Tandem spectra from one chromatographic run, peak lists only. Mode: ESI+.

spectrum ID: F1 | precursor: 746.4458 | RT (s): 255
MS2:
79.0522: 12, 107.0872: 9, 131.0836: 9, 133.0612: 9
139.0750: 10, 191.0568: 12, 292.1834: 8, 311.1900: 14
337.1002: 9, 351.2437: 9, 365.2078: 14, 368.2454: 9
375.0437: 10, 387.2290: 9, 390.1473: 10, 393.0550: 18
433.2204: 8, 437.1569: 10, 454.1897: 10, 507.2615: 10
621.3629: 33, 623.3425: 13, 632.5731: 12, 646.7578: 9
689.3484: 10, 743.2475: 13, 744.4241: 27, 746.4486: 100

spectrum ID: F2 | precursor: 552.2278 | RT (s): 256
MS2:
139.0402: 10, 179.0718: 11, 281.1142: 16, 329.0674: 12
337.1057: 24, 339.1095: 22, 354.1413: 10, 365.1295: 11
389.3125: 13, 395.2314: 35, 413.2383: 37, 414.2391: 26
415.2458: 17, 431.2391: 28, 432.2428: 11, 449.2635: 18
493.1950: 35, 494.2007: 16, 511.2101: 20, 512.1970: 10
529.2172: 100, 529.6409: 10, 530.2232: 26, 532.2610: 11
547.2200: 35, 549.3737: 29, 550.3474: 16, 550.3814: 11

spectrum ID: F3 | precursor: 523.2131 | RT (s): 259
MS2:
85.0639: 9, 109.0663: 10, 130.0593: 13, 149.0583: 11
173.0910: 10, 177.1591: 8, 201.1295: 12, 229.1507: 9
243.1488: 10, 260.8317: 12, 310.1242: 8, 321.1072: 10
328.1341: 9, 365.1530: 9, 378.1469: 8, 383.1760: 9
399.1714: 10, 401.2041: 9, 463.1777: 14, 464.1920: 11
481.0852: 11, 498.4955: 20, 503.3086: 12, 507.3558: 13
507.4933: 14, 521.2614: 11, 521.3199: 29, 523.2176: 100

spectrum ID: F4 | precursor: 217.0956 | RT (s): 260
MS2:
105.0219: 10, 105.0308: 13, 106.0398: 5, 122.0563: 4
154.9314: 4, 156.9975: 5, 161.0312: 5, 171.1180: 8
173.9891: 4, 184.0677: 6, 195.0160: 4, 195.0504: 5
197.0142: 20, 204.0520: 13, 205.0689: 6, 206.0718: 6
214.9844: 4, 215.0237: 20, 217.0984: 100

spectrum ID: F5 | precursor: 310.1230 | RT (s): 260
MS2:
82.9855: 5, 84.0457: 5, 100.0194: 32, 105.0371: 2
116.0162: 36, 118.0313: 35, 125.0939: 4, 139.1091: 4
155.1026: 4, 166.9288: 4, 166.9558: 100, 167.9577: 4
168.9530: 3, 184.9197: 3, 184.9663: 9, 197.9990: 9
198.0764: 3, 203.1120: 3, 203.9549: 3, 205.1215: 9
223.0195: 17, 254.0619: 20, 255.0652: 3, 279.0866: 9
291.1993: 5, 293.2105: 10, 308.1841: 7, 310.1227: 25

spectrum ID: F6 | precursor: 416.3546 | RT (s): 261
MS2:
114.0863: 6, 123.0816: 8, 147.1216: 6, 157.1002: 9
161.1342: 16, 162.0931: 6, 165.0683: 6, 166.0893: 8
169.1009: 8, 184.1173: 8, 201.1786: 8, 202.1027: 6
230.1185: 9, 233.0800: 6, 244.0959: 7, 255.1620: 6
273.2235: 9, 279.2101: 9, 282.1331: 6, 314.8794: 6
323.2398: 6, 328.0418: 6, 367.0194: 6, 379.3019: 13
387.2320: 6, 398.3214: 10, 398.3396: 13, 416.3533: 100

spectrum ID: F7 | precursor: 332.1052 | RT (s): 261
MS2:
140.0139: 10, 149.0586: 100, 150.0612: 8, 177.0260: 10
195.0338: 3, 212.8231: 3, 276.0472: 3, 279.0781: 2
332.1052: 56

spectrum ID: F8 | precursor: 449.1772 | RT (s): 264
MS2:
105.0332: 4, 119.0846: 4, 133.0628: 3, 140.0726: 3
163.0731: 7, 177.0862: 3, 199.1598: 3, 209.1150: 3
259.1506: 4, 291.1637: 4, 295.2172: 4, 305.1707: 3
333.0906: 5, 375.2215: 3, 384.3003: 3, 411.2386: 3
413.2502: 3, 417.2230: 4, 429.3165: 3, 430.2092: 3
431.2270: 5, 431.2898: 5, 441.1991: 3, 443.6713: 3
447.1970: 4, 447.2400: 9, 447.3087: 6, 449.1786: 100

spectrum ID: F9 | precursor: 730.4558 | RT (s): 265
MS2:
117.0732: 5, 157.0995: 6, 164.1082: 7, 238.1398: 6
277.1573: 6, 303.2998: 7, 306.8568: 5, 313.1923: 12
314.1237: 5, 321.0544: 5, 337.1071: 8, 343.1725: 6
344.1814: 5, 349.1818: 6, 411.0924: 6, 418.2541: 5
475.3008: 6, 478.2726: 10, 479.2798: 24, 480.2898: 22
528.3322: 6, 545.3506: 8, 546.3549: 7, 604.3641: 9
605.3703: 27, 606.3770: 12, 728.4407: 16, 730.4542: 100

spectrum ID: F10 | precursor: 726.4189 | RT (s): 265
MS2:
130.0832: 17, 149.0926: 22, 183.0910: 22, 185.0710: 21
284.1205: 20, 292.1960: 17, 306.0687: 18, 343.1525: 21
345.1080: 29, 347.2259: 18, 360.2430: 17, 406.2684: 17
418.1274: 17, 419.2393: 18, 478.2728: 100, 479.2829: 38
480.2852: 58, 481.2968: 25, 582.0350: 18, 587.3198: 18
604.2927: 19, 604.3592: 19, 605.3326: 18, 605.3698: 48
606.3755: 70, 631.5227: 25, 672.3317: 19, 723.3694: 18

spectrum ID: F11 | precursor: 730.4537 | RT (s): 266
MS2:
135.0805: 3, 197.0117: 3, 204.1098: 5, 313.1961: 5
347.2383: 4, 351.2233: 5, 351.7277: 3, 365.1287: 3
405.2418: 4, 406.2479: 4, 413.1734: 3, 417.1930: 3
419.2363: 3, 422.2183: 3, 435.0961: 3, 453.7361: 3
478.2710: 7, 479.2734: 5, 480.2856: 18, 481.2946: 4
506.8732: 3, 545.3476: 5, 605.3267: 4, 605.3687: 13
712.6703: 3, 717.3828: 4, 728.4445: 33, 730.4535: 100

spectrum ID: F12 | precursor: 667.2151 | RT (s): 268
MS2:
337.1036: 39, 338.1066: 11, 353.0985: 100, 354.1037: 21

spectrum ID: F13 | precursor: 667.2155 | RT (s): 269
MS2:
337.1043: 56, 338.1029: 9, 353.0989: 100, 354.1028: 28
355.1019: 4, 526.5797: 2, 664.3918: 2

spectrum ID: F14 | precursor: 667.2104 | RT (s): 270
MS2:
79.0560: 4, 112.0846: 12, 149.0558: 4, 155.1089: 4
173.0977: 4, 233.0845: 5, 235.0854: 6, 260.0929: 4
337.1018: 56, 338.1038: 23, 349.2006: 5, 350.1339: 5
350.2262: 4, 351.2054: 4, 353.0995: 100, 353.2353: 7
354.1053: 28, 354.1428: 5, 365.1349: 7, 421.0440: 4
439.1706: 4, 454.1515: 4, 471.2169: 4, 522.1255: 4
526.9099: 4, 576.1995: 5, 633.8196: 5, 665.3456: 6

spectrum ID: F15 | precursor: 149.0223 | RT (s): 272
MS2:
77.0374: 6, 82.8844: 4, 95.0503: 3, 105.0329: 46
106.0278: 3, 112.0075: 3, 121.0286: 29, 131.9285: 3
149.0219: 100

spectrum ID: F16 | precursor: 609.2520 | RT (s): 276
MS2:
133.9714: 8, 149.0609: 8, 164.1011: 8, 189.1727: 10
204.1152: 9, 227.1442: 18, 232.9527: 9, 253.1817: 9
261.1045: 12, 275.1371: 11, 311.1459: 12, 315.1660: 9
337.1052: 10, 351.1810: 10, 369.1678: 10, 372.1398: 10
413.6591: 10, 425.2841: 9, 454.2739: 9, 459.2679: 9
489.2057: 18, 549.2405: 31, 550.2409: 11, 606.3871: 12
607.2457: 14, 607.2949: 14, 607.3421: 18, 609.2539: 100

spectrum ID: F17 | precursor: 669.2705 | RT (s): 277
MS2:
123.0850: 6, 128.0632: 9, 129.0607: 6, 141.0710: 7
157.1004: 7, 167.0856: 7, 169.0980: 6, 185.1287: 6
227.1369: 10, 287.1646: 9, 289.1526: 6, 309.1432: 9
337.1074: 29, 338.1058: 6, 353.0948: 14, 354.0989: 9
362.6740: 8, 429.2020: 6, 456.2280: 6, 489.2244: 10
509.1942: 6, 544.2830: 9, 549.2322: 21, 550.2236: 6
609.2547: 35, 610.2424: 15, 667.3259: 8, 669.2731: 100

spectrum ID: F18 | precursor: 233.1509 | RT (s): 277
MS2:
105.0332: 27, 127.1178: 11, 133.9637: 9, 149.1301: 8
154.9422: 6, 155.1369: 7, 160.9682: 13, 165.0125: 9
167.9470: 7, 186.0790: 9, 197.0073: 11, 207.0771: 13
209.0669: 8, 210.1004: 8, 212.1567: 13, 222.1150: 10
231.0560: 6, 233.1506: 100

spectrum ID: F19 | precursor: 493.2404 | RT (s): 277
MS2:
79.0541: 6, 91.0531: 6, 105.0694: 7, 128.1424: 6
142.0795: 6, 145.0551: 6, 153.0907: 7, 159.1172: 7
163.0771: 8, 165.0869: 10, 180.0990: 8, 191.0975: 7
192.0751: 11, 193.0645: 6, 203.1078: 7, 219.1025: 6
219.1478: 6, 223.1320: 7, 235.0738: 9, 264.2334: 6
279.1643: 7, 299.0653: 6, 359.1821: 7, 425.6552: 8
478.2726: 11, 491.2886: 16, 491.3326: 10, 493.2424: 100

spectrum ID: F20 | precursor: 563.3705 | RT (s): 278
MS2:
124.0634: 3, 143.1099: 3, 189.1091: 3, 189.8598: 3
201.1622: 4, 227.1248: 4, 233.0771: 6, 239.1224: 4
273.0895: 3, 328.1936: 3, 332.6591: 3, 338.1124: 4
359.1733: 3, 363.2060: 4, 389.1545: 4, 422.7789: 4
458.0424: 3, 487.1158: 4, 494.2373: 3, 503.3011: 4
505.3065: 3, 510.1846: 3, 513.1454: 3, 544.3268: 3
560.2908: 3, 560.3245: 5, 561.3304: 24, 563.3729: 100

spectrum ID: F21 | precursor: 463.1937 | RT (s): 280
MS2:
99.0424: 3, 101.0663: 2, 149.1250: 2, 163.1113: 2
193.0814: 3, 193.9891: 2, 203.1137: 3, 204.0288: 3
204.1778: 2, 210.1172: 3, 243.0764: 2, 255.1773: 3
266.1673: 2, 286.1498: 3, 287.1974: 2, 301.1577: 4
319.1909: 3, 347.1092: 14, 380.2648: 2, 420.8701: 3
425.1509: 3, 443.2608: 3, 460.2738: 2, 461.1136: 3
461.2182: 5, 461.2749: 5, 461.3227: 2, 463.1937: 100

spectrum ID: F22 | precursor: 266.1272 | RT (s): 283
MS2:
89.0214: 53, 126.9680: 16, 140.0047: 36, 149.0118: 13
154.0037: 50, 163.0073: 64, 168.0362: 17, 174.0849: 13
182.0320: 100, 183.9646: 13, 189.0381: 17, 190.9854: 14
191.0388: 25, 191.0898: 19, 196.9187: 11, 201.0455: 18
205.0391: 17, 208.9939: 27, 210.0659: 92, 219.0553: 47
219.0725: 53, 220.0529: 15, 221.0717: 15, 229.0289: 14
237.0641: 49, 238.0984: 67, 247.0463: 24, 255.1234: 12

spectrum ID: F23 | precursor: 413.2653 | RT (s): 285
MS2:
81.0724: 5, 98.9932: 5, 101.0622: 4, 107.0820: 5
120.0807: 4, 127.0993: 7, 149.0599: 12, 157.0887: 4
161.1363: 7, 166.0550: 4, 179.1140: 4, 181.1230: 5
185.1368: 5, 207.1461: 6, 209.1523: 7, 268.0951: 4
269.1298: 4, 293.0057: 6, 351.2265: 6, 359.2333: 5
389.0852: 6, 393.6633: 5, 395.2933: 4, 399.2027: 5
403.2659: 5, 404.2027: 5, 411.2322: 8, 413.2657: 100

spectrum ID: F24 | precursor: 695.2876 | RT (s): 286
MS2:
99.0456: 6, 129.0677: 8, 141.0685: 9, 151.1060: 6
160.9970: 6, 194.1157: 6, 253.1590: 16, 254.1640: 8
262.8344: 6, 337.1042: 6, 351.2298: 10, 365.1375: 7
381.1274: 8, 396.0636: 8, 397.2198: 6, 429.1987: 6
455.1954: 8, 469.0576: 8, 575.2496: 15, 602.2737: 7
635.2655: 12, 636.2705: 16, 683.8431: 8, 691.3771: 6
692.3135: 9, 692.4060: 6, 692.8867: 6, 695.2885: 100

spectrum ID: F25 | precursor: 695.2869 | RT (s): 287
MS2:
143.0834: 9, 149.0584: 6, 169.0832: 6, 177.1221: 6
221.1079: 5, 236.0760: 5, 253.1634: 12, 293.1941: 5
337.1004: 5, 351.1673: 5, 366.1342: 5, 381.0689: 6
382.1902: 6, 383.1921: 6, 387.1589: 5, 399.2485: 5
462.2016: 5, 515.2276: 6, 537.2819: 5, 575.2053: 6
575.2610: 8, 576.2513: 6, 635.2673: 29, 636.2867: 8
692.4790: 5, 693.3439: 8, 693.4481: 6, 695.2885: 100

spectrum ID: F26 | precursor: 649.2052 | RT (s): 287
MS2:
149.0588: 3, 335.0891: 14, 336.0933: 4, 337.1047: 100
338.1066: 12

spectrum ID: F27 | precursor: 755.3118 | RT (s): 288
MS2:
118.0776: 3, 143.0830: 4, 155.0807: 4, 183.1187: 3
195.1194: 4, 253.1577: 11, 254.1684: 3, 303.1631: 3
361.2043: 4, 395.1926: 4, 403.1599: 3, 423.2345: 3
440.2162: 4, 447.3070: 3, 455.2055: 7, 456.2326: 3
461.2946: 4, 515.2498: 6, 535.6699: 3, 575.2495: 3
635.2726: 8, 636.2676: 5, 695.2910: 25, 696.2986: 8
717.2073: 3, 746.9045: 3, 753.4624: 4, 755.3101: 100

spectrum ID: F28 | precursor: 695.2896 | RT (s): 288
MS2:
95.0851: 15, 99.0429: 9, 117.0714: 11, 147.9717: 8
189.1199: 10, 271.1683: 16, 272.0918: 10, 277.1080: 11
312.1194: 9, 335.1455: 14, 361.2444: 10, 371.2418: 15
379.2057: 13, 381.1090: 12, 381.1418: 9, 381.2287: 9
383.2080: 10, 455.2017: 23, 492.8130: 11, 515.2169: 12
516.2150: 16, 575.2463: 15, 635.2644: 16, 636.2625: 13
681.4525: 8, 692.4934: 9, 693.3065: 11, 695.2939: 100

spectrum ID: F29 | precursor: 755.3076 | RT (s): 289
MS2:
95.0493: 7, 141.0930: 3, 155.0867: 6, 167.0822: 8
181.0962: 4, 193.1009: 6, 195.1192: 5, 199.1094: 4
237.1001: 4, 240.1023: 4, 253.1558: 14, 254.1518: 4
279.2380: 4, 313.1773: 5, 365.1206: 4, 395.1783: 5
455.2043: 4, 515.2170: 5, 551.7525: 4, 575.2357: 10
589.2354: 4, 635.2639: 10, 635.3025: 4, 636.2792: 8
695.2896: 26, 696.2935: 12, 753.4500: 5, 755.3088: 100

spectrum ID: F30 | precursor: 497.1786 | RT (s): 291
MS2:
99.0502: 6, 127.1097: 5, 169.1035: 6, 171.1426: 7
172.1212: 5, 185.1165: 5, 193.0867: 7, 195.1250: 5
246.9802: 5, 291.1424: 5, 314.1846: 7, 324.1105: 5
337.1442: 8, 343.2229: 5, 356.0187: 7, 372.0818: 5
381.0984: 7, 394.0833: 5, 409.6664: 5, 425.0901: 6
458.1884: 5, 461.2519: 6, 479.3294: 6, 489.3361: 7
495.1954: 7, 495.2524: 8, 495.3234: 8, 497.1803: 100

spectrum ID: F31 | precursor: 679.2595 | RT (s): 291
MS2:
97.1007: 3, 149.0596: 2, 152.1305: 2, 161.0460: 2
161.0925: 3, 197.0746: 2, 251.1428: 2, 259.8236: 2
324.0983: 2, 337.0435: 4, 337.1046: 46, 338.0585: 2
338.1029: 8, 365.1346: 100, 366.1387: 22, 367.1448: 3
395.1415: 3, 418.2272: 2, 437.2586: 2, 476.0347: 3
643.3696: 3

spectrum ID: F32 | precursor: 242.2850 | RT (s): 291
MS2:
93.0728: 5, 99.0428: 5, 107.0402: 6, 121.0985: 5
141.0820: 8, 143.0322: 5, 145.0978: 7, 163.1470: 9
165.0757: 6, 182.1210: 5, 196.1352: 5, 196.9287: 5
197.0098: 7, 207.1737: 6, 213.1532: 7, 220.1075: 6
223.1312: 6, 226.2525: 5, 242.2865: 100

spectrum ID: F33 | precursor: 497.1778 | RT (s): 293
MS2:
123.1150: 7, 133.0891: 7, 146.0983: 7, 153.0910: 10
175.0745: 7, 183.1023: 7, 197.0989: 8, 220.1175: 8
252.1265: 8, 261.0896: 15, 261.1099: 18, 265.1481: 8
267.0539: 8, 268.2091: 12, 271.1465: 8, 278.0141: 9
316.1341: 7, 322.8845: 8, 355.1648: 11, 358.2453: 8
443.3048: 8, 445.2747: 8, 446.7067: 7, 458.2906: 7
464.3648: 8, 485.1384: 9, 495.2762: 10, 497.1793: 100

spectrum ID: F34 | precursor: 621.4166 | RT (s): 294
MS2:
89.0575: 2, 100.0844: 2, 136.9329: 2, 177.0140: 2
189.0355: 2, 207.0431: 3, 267.1940: 2, 307.0885: 13
308.0934: 8, 309.1455: 3, 325.1242: 2, 337.0670: 2
337.1035: 18, 341.9455: 2, 365.0869: 3, 372.6508: 3
377.1679: 2, 381.2133: 3, 383.1689: 2, 431.2547: 3
583.2330: 2, 584.0641: 2, 601.3967: 4, 605.3051: 3
619.2704: 2, 619.3396: 3, 619.3759: 4, 621.4189: 100

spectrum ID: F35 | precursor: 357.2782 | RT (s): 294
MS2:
95.0836: 3, 107.0866: 3, 109.0984: 6, 119.0842: 6
121.1015: 5, 133.1014: 8, 135.1169: 7, 147.0464: 15
147.1152: 11, 149.0573: 6, 161.1332: 11, 163.0763: 12
171.1092: 4, 189.1624: 7, 201.1609: 5, 202.1677: 4
207.1360: 3, 209.1510: 3, 215.1768: 8, 221.1500: 3
243.2092: 3, 247.1710: 5, 261.1879: 8, 262.1948: 5
315.2359: 3, 339.2858: 3, 355.2771: 3, 357.2791: 100

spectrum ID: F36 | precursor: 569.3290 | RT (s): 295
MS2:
86.0995: 8, 89.0584: 7, 133.0991: 6, 143.1065: 7
151.0827: 6, 168.0575: 6, 171.0965: 6, 188.1025: 8
251.0867: 9, 293.1620: 6, 315.2030: 6, 322.9502: 6
335.2270: 6, 359.1438: 6, 359.2506: 6, 381.2416: 7
383.2005: 6, 387.2378: 6, 395.0561: 6, 395.2307: 7
409.2168: 10, 537.3179: 6, 547.2225: 7, 553.3051: 6
567.2779: 13, 567.3179: 22, 567.3594: 14, 569.3307: 100

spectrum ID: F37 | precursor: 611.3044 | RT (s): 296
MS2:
124.0757: 5, 127.0776: 5, 131.0737: 9, 197.1024: 5
209.1132: 7, 213.1137: 5, 227.1302: 7, 235.1812: 6
248.1044: 5, 337.0976: 7, 365.1389: 11, 399.0760: 5
401.2245: 9, 423.1945: 11, 428.2636: 5, 437.2101: 13
451.2719: 5, 471.1829: 5, 489.3485: 5, 536.5656: 5
557.3978: 5, 590.3454: 5, 596.4394: 7, 602.1678: 6
609.0280: 5, 609.3196: 11, 609.3774: 17, 611.3080: 100

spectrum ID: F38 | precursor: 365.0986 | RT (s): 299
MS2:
131.0330: 1, 149.1309: 2, 157.1059: 2, 163.0753: 1
165.1036: 3, 169.0224: 1, 173.0969: 2, 223.0640: 2
228.9828: 1, 229.0387: 2, 230.0217: 1, 243.1687: 2
251.0385: 5, 253.1653: 2, 275.0494: 2, 284.1215: 2
295.8819: 2, 305.1769: 2, 305.9946: 1, 313.0938: 2
320.1600: 1, 320.2299: 1, 329.1638: 2, 339.1615: 3
354.7349: 2, 355.2540: 2, 363.2164: 5, 365.0996: 100

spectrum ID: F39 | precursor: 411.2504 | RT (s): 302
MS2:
83.0468: 3, 117.0752: 3, 149.0588: 4, 157.1018: 3
159.1127: 2, 166.0923: 3, 173.1143: 2, 179.0029: 3
181.1079: 3, 189.1081: 3, 189.1334: 3, 191.1082: 5
215.0237: 3, 232.1255: 4, 234.0476: 4, 252.0914: 3
270.0669: 3, 284.0231: 3, 304.1037: 4, 311.1369: 3
317.1440: 3, 357.2637: 5, 378.0763: 3, 379.3743: 3
383.0747: 3, 392.7057: 3, 409.1644: 4, 411.2507: 100

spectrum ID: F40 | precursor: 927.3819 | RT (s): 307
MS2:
119.0829: 10, 130.0791: 7, 135.0806: 5, 181.0946: 4
192.1020: 4, 205.1026: 5, 223.1195: 6, 247.1555: 5
305.1895: 5, 365.2046: 6, 437.1932: 9, 567.2532: 5
627.2802: 6, 677.9834: 5, 678.9741: 5, 687.3017: 10
747.3330: 5, 789.9946: 4, 790.9922: 8, 792.0078: 6
807.3436: 9, 808.3495: 4, 867.3524: 22, 868.3671: 10
869.3612: 6, 923.0168: 69, 924.0093: 26, 927.3842: 100

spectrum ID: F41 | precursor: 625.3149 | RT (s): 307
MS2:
117.9959: 5, 127.0785: 5, 211.0878: 8, 227.1244: 9
245.9348: 5, 273.1674: 5, 279.2345: 5, 291.9342: 5
309.1947: 6, 313.0925: 5, 335.1998: 5, 337.0995: 5
337.2506: 6, 338.1095: 4, 381.1165: 4, 381.1450: 6
389.1865: 5, 390.1985: 7, 406.1352: 5, 437.2093: 17
449.3689: 4, 485.2235: 5, 491.2650: 5, 570.7520: 6
622.0252: 21, 622.3867: 4, 623.0263: 12, 625.3180: 100

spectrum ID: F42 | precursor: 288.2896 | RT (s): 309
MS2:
81.0684: 8, 89.0214: 5, 95.0829: 11, 105.0678: 6
107.0352: 4, 147.1027: 8, 149.0920: 5, 153.0045: 4
155.0855: 3, 156.8851: 5, 161.0962: 5, 161.1312: 4
187.0747: 4, 188.0673: 6, 189.1273: 5, 203.1432: 5
226.2551: 9, 229.1921: 4, 231.0663: 4, 237.1363: 6
240.2677: 11, 252.2697: 10, 261.1014: 4, 264.9132: 5
270.2804: 100, 271.2828: 18, 280.1486: 4, 288.2931: 65

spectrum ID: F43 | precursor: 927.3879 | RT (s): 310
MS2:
179.0854: 3, 183.1166: 4, 195.0762: 5, 219.1161: 5
287.1749: 4, 299.1249: 5, 305.1906: 5, 321.9305: 3
323.1966: 4, 359.9891: 3, 365.2142: 6, 370.2287: 4
391.1799: 3, 566.9591: 4, 568.2756: 3, 586.3528: 3
664.4879: 4, 687.2985: 6, 747.3210: 7, 790.9990: 4
807.3254: 4, 867.3685: 12, 868.3494: 7, 902.0062: 3
923.0126: 47, 924.0150: 12, 925.0264: 6, 927.3850: 100

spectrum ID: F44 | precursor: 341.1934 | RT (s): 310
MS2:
79.0507: 3, 95.0844: 3, 105.0317: 34, 105.1393: 5
123.0440: 3, 130.0737: 3, 149.0260: 3, 149.0561: 3
150.1029: 3, 155.0842: 4, 163.0444: 4, 163.0745: 67
207.0518: 3, 215.0412: 3, 219.0314: 3, 241.0078: 3
242.2219: 3, 250.9427: 4, 253.1460: 3, 278.0642: 4
281.1717: 3, 285.1270: 6, 295.2247: 3, 305.0676: 3
307.9402: 5, 310.0297: 3, 339.1178: 6, 341.1921: 100

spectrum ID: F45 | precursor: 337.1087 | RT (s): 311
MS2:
111.0932: 1, 152.1080: 1, 165.0526: 1, 178.0820: 1
205.0950: 1, 208.0817: 1, 272.0928: 1, 301.1757: 1
314.1457: 1, 335.1753: 1, 335.2192: 13, 337.1041: 100

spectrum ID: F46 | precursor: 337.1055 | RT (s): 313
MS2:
335.1604: 1, 335.2187: 11, 337.1044: 100

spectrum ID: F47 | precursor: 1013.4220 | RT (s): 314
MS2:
141.0215: 5, 167.0855: 9, 171.1172: 5, 181.1015: 7
183.1119: 5, 234.1438: 6, 245.1349: 4, 247.1147: 4
391.2279: 13, 395.3008: 4, 427.1861: 5, 451.2488: 9
511.2686: 5, 578.5952: 5, 653.3020: 7, 675.7901: 4
687.4446: 5, 713.3245: 6, 715.3156: 5, 763.5354: 6
833.3493: 6, 867.3914: 4, 893.3974: 5, 894.3936: 6
953.3947: 19, 954.4024: 9, 971.4934: 6, 1013.4256: 100

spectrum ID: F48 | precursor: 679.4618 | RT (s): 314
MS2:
288.2856: 2, 299.2577: 4, 318.3014: 2, 323.2012: 2
333.1664: 2, 335.2201: 5, 337.1034: 48, 338.1100: 7
364.1509: 3, 365.1371: 100, 365.2212: 2, 366.1407: 13
367.1404: 4, 367.1649: 3, 411.2385: 2, 414.4596: 2
676.3483: 3, 679.4637: 53

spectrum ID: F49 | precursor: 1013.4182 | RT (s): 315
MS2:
117.0646: 4, 143.0820: 4, 149.0592: 4, 159.0814: 4
169.0976: 5, 205.0993: 6, 207.1134: 7, 311.1255: 9
331.2092: 5, 342.9842: 4, 369.1902: 4, 391.2297: 4
392.2264: 5, 395.2267: 4, 440.3086: 4, 451.2488: 7
469.0494: 5, 593.2767: 5, 613.3276: 4, 619.2293: 10
713.3131: 5, 773.3274: 11, 773.3757: 5, 831.7419: 5
833.3594: 9, 893.3795: 10, 953.3962: 14, 1013.4228: 100

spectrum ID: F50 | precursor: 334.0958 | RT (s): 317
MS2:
105.0324: 11, 149.0586: 100, 150.0615: 12, 334.0958: 14

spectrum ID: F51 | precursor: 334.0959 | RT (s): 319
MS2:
105.0326: 13, 149.0587: 100, 150.0621: 12, 179.0006: 2
197.0123: 4, 215.0215: 4, 334.0963: 31

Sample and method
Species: Homo sapiens
Instrument: maXis
Preparation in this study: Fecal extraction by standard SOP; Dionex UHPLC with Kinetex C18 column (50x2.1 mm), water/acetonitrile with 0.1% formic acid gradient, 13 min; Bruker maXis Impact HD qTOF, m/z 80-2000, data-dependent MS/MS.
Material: feces
Dataset: Danone fermentation study
Repository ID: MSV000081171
